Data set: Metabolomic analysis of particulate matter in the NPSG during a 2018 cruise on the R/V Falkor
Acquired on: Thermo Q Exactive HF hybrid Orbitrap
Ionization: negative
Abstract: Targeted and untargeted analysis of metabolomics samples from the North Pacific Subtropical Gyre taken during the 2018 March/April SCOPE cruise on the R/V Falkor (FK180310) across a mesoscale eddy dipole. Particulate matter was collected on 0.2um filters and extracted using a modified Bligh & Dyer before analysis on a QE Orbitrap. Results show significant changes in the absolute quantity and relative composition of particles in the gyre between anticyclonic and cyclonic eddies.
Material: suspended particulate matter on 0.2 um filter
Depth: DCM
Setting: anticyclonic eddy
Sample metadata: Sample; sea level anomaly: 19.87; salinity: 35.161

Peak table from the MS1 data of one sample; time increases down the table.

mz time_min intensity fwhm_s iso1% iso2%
105.935 15.40 1.3e5 9 - -
183.067 15.40 7.7e4 11 - -
203.093 15.41 1.3e5 97 - -
63.999 15.41 1.3e5 22 - -
72.008 15.41 1.1e5 11 - -
160.978 15.41 1.1e5 15 - -
187.097 15.41 9.0e4 15 - -
117.055 15.41 7.2e4 13 - -
61.027 15.43 2.2e5 15 - -
96.911 15.43 1.8e5 44 - -
227.201 15.43 8.5e4 10 - -
190.918 15.43 8.3e4 10 - -
121.051 15.44 5.3e5 17 - -
130.040 15.44 3.5e5 10 - -
217.108 15.44 9.3e4 19 - -
138.019 15.44 8.6e4 8 - -
123.019 15.44 8.6e4 6 - -
97.065 15.46 9.3e4 12 - -
90.009 15.49 3.1e5 16 - -
61.003 15.49 2.6e5 26 - -
190.073 15.49 1.4e5 17 - -
191.056 15.49 1.2e5 14 - -
213.089 15.49 7.9e4 5 - -
60.974 15.50 1.6e5 17 - -
216.089 15.50 1.1e5 11 - -
100.039 15.50 1.1e5 5 - -
277.130 15.53 1.7e5 218 - -
94.963 15.53 1.6e5 32 - -
117.003 15.53 1.2e5 36 - -
166.054 15.53 1.1e5 48 - -
98.966 15.55 3.7e5 7 - -
192.972 15.55 1.9e5 11 - -
289.129 15.55 1.2e5 38 - -
116.024 15.55 9.3e4 12 - -
158.007 15.57 1.1e5 48 - -
219.175 15.58 2.6e5 35 - -
103.039 15.61 1.2e5 56 - -
108.039 15.61 9.7e4 11 - -
61.009 15.63 1.2e5 21 - -
187.097 15.63 1.2e5 23 - -
135.982 15.63 9.3e4 8 - -
160.051 15.64 1.2e5 7 - -
134.071 15.64 1.1e5 24 - -
138.019 15.64 9.1e4 8 - -
227.309 15.66 1.7e5 9 - -
100.039 15.67 9.7e4 8 - -
116.019 15.69 1.2e5 48 - -
185.154 15.69 1.1e5 8 - -
155.999 15.70 1.5e5 97 - -
184.007 15.70 1.2e5 8 - -
113.034 15.72 9.7e4 17 - -
98.966 15.73 3.8e5 11 - -
227.312 15.73 2.0e5 55 - -
69.008 15.73 1.2e5 6 - -
117.055 15.73 1.1e5 26 - -
190.073 15.73 9.9e4 10 - -
149.994 15.73 9.7e4 11 - -
176.932 15.73 8.6e4 7 - -
60.974 15.75 1.6e5 23 - -
155.071 15.75 1.0e5 14 - -
114.019 15.76 2.0e5 31 - -
61.009 15.76 1.5e5 26 - -
191.056 15.76 1.0e5 6 - -
130.040 15.78 4.7e5 5 - -
116.024 15.78 1.6e5 10 - -
172.062 15.78 1.6e5 9 - -
157.086 15.79 1.3e5 73 - -
194.905 15.81 1.4e5 17 - -
165.019 15.81 1.3e5 21 - -
61.004 15.81 1.1e5 9 - -
83.049 15.82 1.2e5 25 - -
60.869 15.84 5.8e5 6 - -
135.982 15.84 7.2e4 8 - -
289.130 15.85 1.2e5 33 - -
72.008 15.87 1.2e5 7 - -
256.947 15.87 1.0e5 19 - -
209.009 15.88 2.0e5 18 - -
61.009 15.88 1.7e5 33 - -
160.978 15.88 1.3e5 25 - -
113.060 15.88 1.1e5 11 - -
61.027 15.91 3.2e5 8 - -
94.004 15.93 1.9e5 10 - -
110.043 15.93 1.2e5 5 - -
243.124 15.93 1.1e5 6 - -
94.029 15.93 1.1e5 8 - -
135.055 15.93 1.1e5 13 - -
107.024 15.94 4.5e5 11 - -
114.935 15.94 2.6e5 17 - -
117.928 15.94 1.4e5 22 - -
61.017 15.98 5.7e5 5 - -
60.967 15.98 5.2e5 7 - -
146.035 15.98 1.8e5 20 - -
202.073 15.98 1.5e5 9 - -
136.076 15.98 1.1e5 13 - -
60.869 15.99 6.1e5 5 - -
131.035 15.99 5.6e5 7 - -
98.966 15.99 3.7e5 84 - -
133.051 15.99 3.0e5 12 - -
186.078 15.99 2.8e5 7 - -
348.870 15.99 7.4e4 5 - -
61.998 16.01 1.6e5 8 - -
201.077 16.01 1.3e5 6 - -
208.949 16.01 1.1e5 15 - -
61.001 16.04 5.4e5 7 - -
65.013 16.05 7.2e5 4 - -
163.062 16.05 6.8e5 4 - -
134.035 16.05 6.0e5 4 - -
175.062 16.05 4.6e5 13 - -
159.067 16.05 4.5e5 4 - -
123.055 16.05 4.2e5 7 - -
162.066 16.05 3.4e5 8 - -
121.040 16.05 3.0e5 12 - -
149.046 16.05 2.5e5 14 - -
125.035 16.05 2.4e5 26 - -
116.024 16.05 1.9e5 8 - -
94.912 16.05 1.6e5 15 - -
164.046 16.05 1.6e5 15 - -
213.149 16.05 1.6e5 43 - -
96.056 16.05 1.4e5 32 - -
84.019 16.05 1.2e5 20 - -
120.019 16.05 1.1e5 8 - -
164.082 16.05 8.4e4 13 - -
60.869 16.07 7.0e5 9 - -
147.029 16.07 1.3e5 46 - -
60.975 16.07 1.2e5 8 - -
95.979 16.07 1.1e5 38 - -
99.925 16.07 1.0e5 5 - -
97.065 16.10 1.2e5 36 - -
90.009 16.11 3.0e5 22 - -
227.312 16.11 1.8e5 34 - -
63.999 16.13 1.3e5 19 - -
117.003 16.13 1.1e5 5 - -
194.905 16.13 9.9e4 15 - -
128.034 16.13 9.2e4 15 - -
60.967 16.14 5.8e5 5 - -
166.054 16.14 1.2e5 36 - -
207.953 16.14 1.1e5 7 - -
61.017 16.16 5.0e5 5 - -
60.957 16.16 2.2e5 5 - -
60.975 16.16 1.3e5 11 - -
61.006 16.16 1.3e5 9 - -
116.024 16.17 1.8e5 8 - -
134.960 16.17 1.5e5 34 - -
94.913 16.19 1.5e5 9 - -
61.003 16.20 1.9e5 15 - -
138.019 16.20 8.0e4 8 - -
66.009 16.22 5.6e5 6 - -
171.067 16.22 4.7e5 5 - -
107.043 16.22 3.9e5 6 - -
175.062 16.22 3.9e5 6 - -
108.019 16.22 3.7e5 23 - -
121.040 16.22 3.2e5 5 - -
147.067 16.22 3.0e5 6 - -
99.019 16.22 2.8e5 6 - -
93.008 16.22 2.6e5 8 - -
111.019 16.22 2.1e5 8 - -
119.024 16.22 1.8e5 7 - -
227.307 16.23 1.5e5 10 - -
116.019 16.23 1.4e5 37 - -
125.899 16.25 1.8e5 16 - -
116.933 16.26 1.4e5 36 - -
171.102 16.28 1.3e5 59 - -
87.019 16.29 8.8e4 9 - -
60.974 16.31 1.7e5 7 - -
137.940 16.31 1.3e5 32 - -
187.097 16.32 9.9e4 24 - -
186.078 16.34 3.4e5 7 - -
61.027 16.34 2.8e5 20 - -
96.008 16.34 2.0e5 32 - -
198.078 16.34 1.4e5 15 - -
134.071 16.34 1.3e5 12 - -
117.003 16.34 9.6e4 11 - -
92.024 16.37 6.8e5 7 - -
122.035 16.37 5.6e5 7 - -
118.040 16.37 5.5e5 7 - -
95.024 16.37 4.1e5 5 - -
121.040 16.37 2.9e5 14 - -
119.024 16.37 2.1e5 12 - -
96.056 16.37 1.1e5 7 - -
136.076 16.37 7.3e4 5 - -
160.978 16.38 1.1e5 88 - -
96.976 16.38 9.4e4 20 - -
152.917 16.42 9.8e4 6 - -
243.124 16.42 9.1e4 17 - -
138.066 16.43 2.9e5 7 - -
61.017 16.45 3.5e5 10 - -
284.268 16.45 1.4e5 36 - -
128.034 16.45 1.1e5 17 - -
144.056 16.46 1.6e5 10 - -
202.073 16.46 1.5e5 5 - -
191.056 16.46 1.3e5 13 - -
289.130 16.46 1.1e5 10 - -
118.941 16.46 9.7e4 11 - -
83.993 16.46 9.5e4 13 - -
136.051 16.48 6.8e5 6 - -
131.035 16.48 6.3e5 6 - -
134.035 16.48 5.6e5 6 - -
122.035 16.48 5.6e5 6 - -
163.062 16.48 5.4e5 6 - -
157.051 16.48 3.9e5 6 - -
